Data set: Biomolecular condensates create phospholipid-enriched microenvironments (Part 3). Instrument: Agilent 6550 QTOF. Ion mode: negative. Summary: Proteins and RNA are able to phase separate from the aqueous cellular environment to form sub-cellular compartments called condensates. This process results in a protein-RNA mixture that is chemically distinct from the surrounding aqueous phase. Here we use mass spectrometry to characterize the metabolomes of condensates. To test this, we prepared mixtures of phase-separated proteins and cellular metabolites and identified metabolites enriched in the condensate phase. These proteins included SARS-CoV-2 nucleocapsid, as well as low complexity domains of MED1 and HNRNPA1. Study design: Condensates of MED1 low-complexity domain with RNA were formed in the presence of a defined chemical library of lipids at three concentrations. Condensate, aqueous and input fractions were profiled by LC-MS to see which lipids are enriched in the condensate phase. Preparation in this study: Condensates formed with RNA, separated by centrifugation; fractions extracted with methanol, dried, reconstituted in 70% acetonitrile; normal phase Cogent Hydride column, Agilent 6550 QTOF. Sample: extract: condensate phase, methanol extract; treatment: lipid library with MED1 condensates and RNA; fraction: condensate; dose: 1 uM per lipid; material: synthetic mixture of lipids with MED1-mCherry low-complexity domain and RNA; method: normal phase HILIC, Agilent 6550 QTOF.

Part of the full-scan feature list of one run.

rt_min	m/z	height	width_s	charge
0.59	344.998	2.1e6	5	1
0.59	116.929	1.3e6	6	-
0.59	341.999	9.6e5	5	1
0.59	267.015	7.2e5	5	-
0.59	253.000	6.1e5	5	-
0.59	340.001	5.3e5	5	1
0.59	316.044	4.5e5	9	-
0.59	304.010	2.7e5	5	1
0.59	249.999	2.4e5	4	-
0.59	688.997	2.0e5	3	-
0.59	168.980	2.0e5	4	-
0.59	268.015	1.5e5	5	-
0.59	117.929	1.5e5	8	-
0.59	349.001	1.3e5	15	-
0.59	359.990	1.2e5	4	-
0.59	223.025	1.2e5	5	-
0.59	158.939	1.1e5	14	-
0.59	134.895	1.1e5	3	-
0.59	254.007	7.4e4	6	-
0.59	260.020	6.8e4	5	-
0.59	126.905	6.5e4	11	-
0.59	114.934	6.1e4	5	-
0.59	405.023	4.9e4	6	-
0.61	234.005	7.5e6	6	1
0.61	326.031	5.9e6	8	1
0.61	190.015	2.2e6	6	1
0.61	252.015	1.4e6	5	-
0.61	417.072	9.1e5	7	1
0.61	59.014	8.3e5	17	-
0.61	282.040	5.9e5	8	1
0.61	418.032	5.0e5	5	1
0.61	285.989	4.3e5	9	1
0.61	162.020	4.1e5	6	-
0.61	358.056	3.9e5	9	1
0.61	305.099	3.7e5	15	1
0.61	255.233	3.0e5	16	1
0.61	374.015	2.6e5	6	-
0.61	358.020	2.6e5	7	1
0.61	360.035	2.3e5	6	-
0.61	266.030	2.0e5	7	-
0.61	146.025	1.9e5	7	-
0.61	376.030	1.9e5	6	-
0.61	332.005	1.6e5	6	-
0.61	264.015	1.4e5	6	-
0.61	636.089	1.3e5	15	1
0.61	300.051	1.3e5	10	-
0.61	607.133	1.3e5	12	-
0.61	208.025	1.3e5	6	-
0.61	356.040	1.3e5	11	-
0.61	639.092	1.2e5	17	1
0.61	225.005	1.2e5	7	-
0.61	248.020	1.2e5	13	-
0.61	172.999	1.1e5	15	-
0.61	650.099	1.0e5	6	-
0.61	164.035	1.0e5	6	-
0.61	578.078	9.5e4	11	-
0.61	165.020	9.1e4	14	-
0.61	388.031	9.1e4	7	-
0.61	386.087	8.7e4	12	-
0.61	219.488	8.5e4	7	-
0.61	206.010	8.0e4	14	-
0.61	269.248	7.8e4	15	-
0.61	115.921	7.4e4	15	-
0.61	209.011	7.4e4	5	-
0.61	390.046	7.4e4	8	-
0.61	449.098	7.2e4	12	-
0.61	190.999	7.2e4	14	-
0.61	254.045	6.5e4	12	-
0.61	390.012	6.1e4	5	-
0.61	364.030	5.8e4	6	-
0.61	233.020	5.7e4	6	-
0.61	241.217	5.2e4	14	-
0.61	454.000	5.1e4	5	-
0.61	314.029	5.1e4	11	-
0.61	400.030	4.8e4	11	-
0.61	173.997	4.7e4	12	-
0.62	139.004	4.5e5	15	1
0.62	313.065	2.2e5	15	1
0.62	392.012	1.8e5	16	1
0.62	435.082	5.9e4	13	-
0.62	130.945	5.2e4	14	-
0.66	292.891	1.2e5	16	-
0.66	298.035	1.1e5	15	-
0.66	335.046	9.5e4	16	-
0.66	162.983	8.1e4	16	-
0.66	310.902	7.7e4	15	-
0.66	234.922	7.3e4	15	-
0.68	232.925	5.0e5	16	-
0.68	233.924	8.4e4	15	-
0.68	239.128	7.2e4	15	-
0.68	118.993	4.9e4	15	-
0.69	248.974	1.9e6	17	-
0.69	309.170	8.5e4	16	-
0.69	94.995	8.4e4	15	-
0.69	351.220	6.5e4	16	-
0.69	88.004	5.3e4	15	-
0.71	391.009	7.7e5	16	-
0.71	283.264	2.9e5	16	1
0.71	172.958	1.9e5	16	-
0.71	194.906	1.8e5	15	-
